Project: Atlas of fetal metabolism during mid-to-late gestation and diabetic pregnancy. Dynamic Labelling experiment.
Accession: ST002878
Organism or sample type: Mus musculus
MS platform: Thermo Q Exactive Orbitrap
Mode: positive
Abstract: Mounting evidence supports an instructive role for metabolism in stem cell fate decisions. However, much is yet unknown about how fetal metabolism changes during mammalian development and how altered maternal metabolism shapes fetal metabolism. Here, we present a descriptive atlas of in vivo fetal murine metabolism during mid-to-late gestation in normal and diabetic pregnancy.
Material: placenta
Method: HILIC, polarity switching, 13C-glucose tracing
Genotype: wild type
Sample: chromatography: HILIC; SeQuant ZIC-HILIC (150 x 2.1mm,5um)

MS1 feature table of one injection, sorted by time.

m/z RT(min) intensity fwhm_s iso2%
263.0868 9.47 2.1e4 13 -
649.2168 9.47 1.6e4 20 -
619.0662 9.47 8.8e3 17 -
827.9200 9.52 9.5e4 20 -
689.2093 9.52 8.8e4 24 8
709.6466 9.52 8.1e4 23 -
710.5052 9.52 6.8e4 17 -
276.1547 9.52 6.0e4 17 -
993.9059 9.52 5.9e4 20 -
304.1607 9.52 5.4e4 17 -
994.1063 9.52 4.7e4 17 -
827.7530 9.52 3.4e4 33 -
667.2272 9.52 3.4e4 27 -
993.1034 9.52 2.9e4 17 -
831.7505 9.52 2.3e4 17 -
831.5825 9.52 1.4e4 17 -
78.8807 9.52 9.5e3 20 -
78.8966 9.52 9.1e3 17 -
711.1903 9.52 7.7e3 20 -
174.0395 9.52 6.4e3 13 -
335.1569 9.52 5.6e3 17 -
993.3043 9.58 8.3e4 17 -
744.0803 9.58 7.6e4 17 -
621.0665 9.58 4.4e4 20 -
621.8181 9.58 3.4e4 20 -
209.0685 9.58 2.4e4 24 -
997.7013 9.58 1.2e4 14 -
266.8963 9.58 1.0e4 44 -
997.9006 9.58 7.9e3 14 -
112.0757 9.58 6.6e3 37 -
445.1636 9.63 4.4e4 20 -
234.9172 9.63 3.6e4 27 -
144.9273 9.63 3.1e4 44 -
226.9039 9.63 2.9e4 20 -
251.0539 9.63 2.5e4 91 -
274.9096 9.63 2.1e4 20 -
621.9440 9.63 1.6e4 17 -
156.9482 9.63 1.2e4 13 -
166.9747 9.63 1.1e4 44 -
242.9068 9.63 9.2e3 54 -
340.8815 9.63 8.2e3 17 -
870.3056 9.63 7.2e3 33 -
119.0856 9.63 6.5e3 90 -
252.0244 9.63 6.4e3 41 -
230.9637 9.69 5.0e4 17 -
260.1962 9.69 4.7e4 20 -
404.0245 9.69 4.5e4 17 -
221.1489 9.69 2.9e4 20 -
252.9452 9.69 2.9e4 14 -
146.1174 9.69 2.2e4 23 -
89.0713 9.69 5.0e3 37 -
140.9945 9.75 6.6e4 20 -
208.9821 9.75 6.3e4 20 -
98.9845 9.75 3.6e4 20 -
305.0973 9.75 2.0e4 13 -
237.0759 9.75 6.3e3 71 -
154.0441 9.75 4.9e3 859 -
327.0790 9.80 4.9e4 10 -
112.1149 9.80 3.5e4 26 -
112.1172 9.80 1.8e4 27 -
701.0844 9.80 1.5e4 23 -
212.1143 9.80 1.2e4 37 -
235.0752 9.80 5.7e3 43 -
163.0388 9.80 5.6e3 23 -
227.2004 9.80 4.1e3 122 -
308.0903 9.86 9.5e4 16 -
130.0498 9.86 8.3e4 16 -
444.0304 9.86 8.0e4 16 -
755.0883 9.86 7.9e4 16 -
172.1158 9.86 6.5e4 23 -
679.1033 9.86 6.5e4 20 -
711.1246 9.86 6.4e4 16 -
213.0939 9.86 6.4e4 54 -
733.1070 9.86 6.3e4 16 -
315.0789 9.86 5.7e4 16 -
70.5705 9.86 5.5e4 13 -
248.0761 9.86 4.6e4 13 -
651.1139 9.86 4.4e4 13 -
590.0888 9.86 4.1e4 16 -
275.5667 9.86 4.1e4 13 -
194.1173 9.86 3.8e4 127 -
892.2882 9.86 3.6e4 20 -
262.0500 9.86 3.2e4 23 -
777.0702 9.86 3.0e4 16 -
142.0861 9.86 3.0e4 27 -
298.5695 9.86 2.9e4 13 -
338.3407 9.86 2.9e4 230 -
159.1126 9.86 2.4e4 30 -
484.2752 9.86 2.4e4 13 -
279.0926 9.86 2.3e4 724 -
84.0446 9.86 1.3e4 33 -
466.0125 9.86 1.2e4 13 -
667.0806 9.86 1.2e4 13 -
158.0810 9.86 1.1e4 165 -
153.1020 9.86 1.0e4 27 -
157.0970 9.86 1.0e4 166 -
290.2680 9.86 9.0e3 372 -
218.1100 9.86 8.5e3 147 -
228.1228 9.86 8.5e3 54 -
238.1794 9.86 6.1e3 259 -
210.1128 9.86 5.9e3 20 -
283.1743 9.86 5.8e3 178 -
152.0564 9.86 5.7e3 13 -
187.0964 9.86 5.5e3 51 -
166.0860 9.86 5.0e3 183 -
209.0596 9.86 5.0e3 88 -
332.1845 9.86 4.8e3 84 -
276.1951 9.91 9.0e4 842 -
556.1366 9.91 8.5e4 16 -
95.0607 9.91 5.9e4 317 -
669.0769 9.91 5.8e4 16 54
190.0496 9.91 4.6e4 390 -
278.5719 9.91 4.0e4 13 -
400.1443 9.91 3.9e4 16 -
313.0634 9.91 3.5e4 13 -
185.0765 9.91 2.8e4 16 -
212.1084 9.91 2.7e4 23 -
134.0446 9.91 2.4e4 16 -
309.1648 9.91 2.0e4 20 -
154.0860 9.91 1.9e4 20 -
112.1163 9.91 1.9e4 166 -
212.1113 9.91 1.9e4 23 -
829.2798 9.91 1.7e4 23 -
423.1821 9.91 1.6e4 16 -
799.0533 9.91 1.4e4 16 -
239.1483 9.91 1.3e4 87 -
147.0802 9.91 9.5e3 117 -
212.0611 9.91 9.1e3 20 -
197.1534 9.91 9.0e3 33 -
691.0586 9.91 8.5e3 13 -
821.0349 9.91 8.1e3 16 -
226.1069 9.91 7.7e3 134 -
220.1324 9.91 7.5e3 614 -
230.0951 9.91 7.0e3 13 -
206.0892 9.91 6.9e3 198 -
242.1577 9.91 6.8e3 37 -
723.0662 9.91 6.6e3 20 -
94.0655 9.91 6.3e3 318 -
76.0398 9.91 6.2e3 51 -
125.0597 9.91 5.9e3 236 -
180.1015 9.91 5.4e3 115 -
142.9384 9.96 8.1e4 23 -
262.8873 9.96 3.7e4 13 -
130.0862 9.96 3.4e4 20 -
284.8691 9.96 2.6e4 13 -
851.2614 9.96 2.6e4 23 -
846.3072 9.96 2.4e4 20 -
263.0867 9.96 2.1e4 13 -
386.2308 9.96 2.0e4 13 -
354.0253 9.96 1.6e4 20 -
183.9648 9.96 1.5e4 13 -
245.0761 9.96 1.5e4 13 -
578.1187 9.96 1.3e4 13 -
664.1354 9.96 1.2e4 17 -
204.9127 10.02 3.6e4 26 -
355.0180 10.02 2.4e4 14 -
270.8839 10.02 1.4e4 10 -
180.8942 10.02 1.2e4 23 -
285.0685 10.02 8.6e3 13 -
130.1225 10.02 8.4e3 30 -
119.0854 10.02 6.2e3 38 -
227.1151 10.08 2.3e4 20 -
252.9452 10.08 5.4e3 17 -
551.9656 10.08 5.3e3 41 -
164.9298 10.13 9.2e4 41 -
186.9117 10.13 5.2e4 37 -
220.9246 10.13 1.3e4 173 -
249.0709 10.13 1.2e4 14 -
207.9718 10.13 1.1e4 34 -
180.9037 10.13 7.6e3 167 -
398.8390 10.13 5.1e3 14 -
142.9479 10.19 5.0e4 163 -
226.9039 10.19 3.1e4 37 -
266.8962 10.19 1.3e4 37 -
124.9375 10.19 1.0e4 37 -
242.9068 10.19 9.4e3 44 -
332.8678 10.19 8.4e3 21 -
380.8734 10.19 7.5e3 31 -
247.9642 10.19 4.8e3 31 -
202.8854 10.19 4.7e3 157 -
446.8445 10.19 4.3e3 14 -
338.0294 10.25 3.2e4 17 -
212.9531 10.25 1.3e4 14 -
168.9895 10.25 1.2e4 14 -
465.9802 10.25 9.8e3 14 -
262.9063 10.25 5.5e3 27 -
357.9883 10.25 4.1e3 31 -
184.9196 10.25 3.6e3 31 -
318.8994 10.25 2.9e3 31 -
202.9333 10.25 2.8e3 20 -
252.0482 10.30 2.5e4 91 -
234.0890 10.30 8.0e3 54 -
259.0207 10.30 7.5e3 14 -
242.8779 10.30 4.2e3 31 -
306.8700 10.30 3.9e3 27 -
376.0166 10.30 3.8e3 27 -
110.1047 10.30 3.5e3 21 -
628.0647 10.36 7.4e4 14 -
650.0466 10.36 4.9e4 14 -
188.1153 10.36 4.5e4 14 -
375.2227 10.36 2.8e4 17 -
672.0282 10.36 2.5e4 17 -
694.0097 10.36 1.1e4 14 -
234.0642 10.36 7.7e3 34 -
160.9667 10.36 5.1e3 58 -
235.0752 10.36 4.9e3 34 -
117.0911 10.36 4.1e3 225 -
461.1371 10.36 3.5e3 24 -
200.1280 10.36 3.2e3 27 -
128.0818 10.36 3.1e3 44 -
125.0822 10.36 3.1e3 17 -
466.0123 10.42 3.8e4 17 -
102.1280 10.42 2.3e4 34 -
487.9943 10.42 1.7e4 17 -
152.0563 10.42 1.5e4 17 -
146.1650 10.42 1.3e4 811 -
509.9759 10.42 8.6e3 14 -
446.1667 10.42 6.8e3 41 -
171.1011 10.42 4.1e3 150 -
232.0402 10.42 3.7e3 47 -
502.0010 10.48 7.0e4 14 -
528.9383 10.48 6.4e4 17 -
550.9202 10.48 4.3e4 14 -
572.9019 10.48 2.4e4 17 -
594.8841 10.48 9.1e3 14 -
371.0226 10.48 4.3e3 21 -
197.1169 10.48 3.6e3 41 -
99.0807 10.48 3.1e3 27 -
214.1793 10.48 2.8e3 37 -
406.2213 10.48 2.3e3 21 -
126.0219 10.53 7.0e3 13 -
118.0820 10.53 4.1e3 23 -
124.0869 10.53 3.1e3 47 -
258.1095 10.59 1.2e4 34 -
135.1167 10.59 5.8e3 222 -
203.0524 10.59 3.2e3 51 -
205.1294 10.64 4.7e4 14 -
537.0972 10.64 3.7e4 14 -
306.0746 10.64 1.8e4 17 -
328.0565 10.64 1.3e4 14 -
548.0887 10.64 1.1e4 14 -
212.0616 10.64 4.6e3 37 -
113.1187 10.64 3.7e3 116 -
173.1030 10.64 3.7e3 13 -
156.0419 10.64 3.3e3 54 -
250.9994 10.64 3.3e3 146 -
258.9794 10.70 8.7e4 16 -
483.9904 10.70 8.5e4 16 -
280.9613 10.70 4.8e4 16 -
154.9689 10.70 2.7e4 16 -
451.0059 10.70 2.5e4 13 -
209.0684 10.70 2.3e4 61 -
505.9723 10.70 2.2e4 16 -
210.0607 10.70 1.8e4 16 -
320.9536 10.70 1.6e4 16 -
252.9714 10.70 1.5e4 16 -
289.9797 10.70 1.4e4 13 -
448.0848 10.70 1.4e4 16 -
147.0286 10.70 1.3e4 13 -
356.9558 10.70 1.1e4 16 -
386.9251 10.70 9.6e3 16 -
378.9378 10.70 9.5e3 16 -
243.0257 10.70 8.5e3 16 -
132.9871 10.70 7.9e3 13 -
274.9532 10.70 7.6e3 13 -
400.9198 10.70 5.9e3 16 -
315.0789 10.70 5.2e3 30 -
110.0967 10.70 4.5e3 216 -
185.1171 10.70 4.0e3 238 -
225.1842 10.70 4.0e3 34 -
212.1639 10.70 2.9e3 51 -
126.1025 10.76 8.5e4 23 -
109.0762 10.76 4.6e4 27 -
527.9544 10.76 1.6e4 16 -
549.9362 10.76 8.6e3 13 -
225.0152 10.76 5.5e3 14 -
330.0720 10.76 3.9e3 23 -
141.0656 10.76 3.6e3 51 -
130.0320 10.76 3.3e3 150 -
157.1334 10.76 3.3e3 41 -
112.0759 10.81 8.1e3 119 -
127.0389 10.81 5.7e3 34 -
177.1272 10.81 3.8e3 64 -
124.0968 10.81 3.2e3 58 -
199.0960 10.81 3.0e3 34 -
392.2863 10.81 2.9e3 34 -
245.1489 10.81 2.7e3 20 -
371.6033 10.86 4.2e4 13 -
362.9841 10.86 3.7e4 17 -
328.0740 10.86 3.5e4 17 -
306.0923 10.86 3.1e4 13 -
384.9660 10.86 2.7e4 17 -
341.0022 10.86 2.6e4 20 -
742.1994 10.86 2.6e4 13 -
406.9477 10.86 2.1e4 17 -
263.0866 10.86 2.1e4 13 -
148.0602 10.86 1.8e4 17 -
187.0963 10.86 3.7e3 41 -
138.0911 10.86 3.3e3 41 -
133.1010 10.86 3.2e3 72 -
153.0656 10.86 3.1e3 106 -
129.1273 10.86 3.0e3 27 -
186.1598 10.92 1.5e4 31 -
988.8196 10.92 1.2e4 21 -
428.9296 10.92 5.7e3 14 -
193.1583 10.92 3.8e3 157 -
140.9945 10.92 3.5e3 35 -
266.9659 10.98 4.7e4 24 -
988.6427 10.98 1.8e4 24 -
988.7621 10.98 1.7e4 17 -
988.7031 10.98 1.6e4 17 -
933.8288 10.98 1.6e4 21 -
288.9477 10.98 1.4e4 27 -
310.9294 10.98 1.4e4 24 -
988.5238 10.98 1.4e4 14 -
988.5827 10.98 1.2e4 17 -
933.9387 10.98 1.0e4 28 -
933.6620 10.98 9.9e3 14 -
988.9970 10.98 9.6e3 21 -
332.9115 10.98 8.9e3 24 -
168.9894 10.98 7.8e3 21 -
988.4076 10.98 6.6e3 17 -
354.8929 10.98 6.0e3 24 -
156.9805 10.98 3.5e3 109 -
87.0445 10.98 3.1e3 71 -
120.0557 10.98 3.0e3 72 -
933.8846 11.04 1.6e4 14 -
933.7724 11.04 1.6e4 17 -
204.1471 11.04 1.2e4 21 -
933.7171 11.04 8.2e3 17 -
158.1286 11.04 6.2e3 17 -
246.9211 11.04 2.5e3 24 -
244.8698 11.09 3.2e3 35 -
80.9483 11.09 3.1e3 31 -
262.9062 11.09 2.9e3 65 -
252.1436 11.09 2.8e3 21 -
115.0503 11.09 2.4e3 21 -
113.1091 11.15 5.7e3 14 -
242.8778 11.15 3.9e3 102 -
284.8880 11.15 3.3e3 35 -
128.9585 11.15 3.2e3 45 -
81.0452 11.15 3.2e3 106 -
208.9385 11.15 3.0e3 31 -
371.3142 11.15 2.6e3 28 -
212.1176 11.15 2.4e3 27 -
332.8677 11.21 8.4e3 109 -
292.8753 11.21 7.3e3 62 -
398.8391 11.21 5.1e3 102 -
301.1515 11.27 1.6e4 21 -
805.5916 11.27 6.7e3 17 -
444.2690 11.27 6.4e3 24 -
122.0268 11.27 5.4e3 21 -
920.2490 11.27 5.0e3 24 -
921.1048 11.27 4.8e3 14 -
140.0372 11.27 4.4e3 24 -
805.4657 11.27 4.2e3 24 -
115.0866 11.33 3.6e4 14 -
250.0376 11.33 1.6e4 21 -
920.5349 11.33 1.5e4 28 -
920.6773 11.33 1.2e4 17 -
213.1202 11.33 1.0e4 17 -
920.3911 11.33 1.0e4 17 -
113.1092 11.33 7.2e3 31 -
177.0607 11.33 6.8e3 28 -
805.8420 11.33 5.6e3 14 -
162.9067 11.33 5.5e3 109 -
163.1075 11.33 5.3e3 21 -
920.8207 11.39 1.1e4 34 -
155.0787 11.39 8.7e3 24 -
292.0347 11.39 5.2e3 38 -
199.0960 11.39 3.2e3 24 -
156.0419 11.39 2.6e3 38 -
405.0082 11.44 5.4e4 14 -
603.0219 11.44 2.7e4 14 -
598.0665 11.44 2.0e4 14 -
625.0037 11.44 2.0e4 14 -
279.6854 11.44 1.5e4 24 -
70.0657 11.44 4.1e3 14 -
255.2310 11.44 3.7e3 61 -
88.0219 11.44 2.9e3 54 -
72.0449 11.44 2.6e3 38 -
545.9783 11.50 4.6e4 14 -
567.9602 11.50 3.3e4 14 -
589.9420 11.50 1.6e4 14 -
611.9238 11.50 9.4e3 14 -
239.1131 11.50 9.3e3 17 -
213.1842 11.50 3.2e3 45 -
97.0763 11.50 2.7e3 28 -
97.0400 11.50 2.7e3 24 -
445.1184 11.50 2.5e3 42 -
116.1070 11.56 8.9e3 38 -
145.1333 11.56 8.1e3 28 -
115.1231 11.56 4.2e3 139 -
110.1047 11.56 2.6e3 82 -
341.0025 11.61 1.2e4 14 -
184.9196 11.61 5.0e3 113 -
151.0864 11.61 3.4e3 72 -
139.0864 11.61 2.6e3 27 -
288.2274 11.67 8.9e3 14 -
710.0751 11.67 5.9e3 72 -
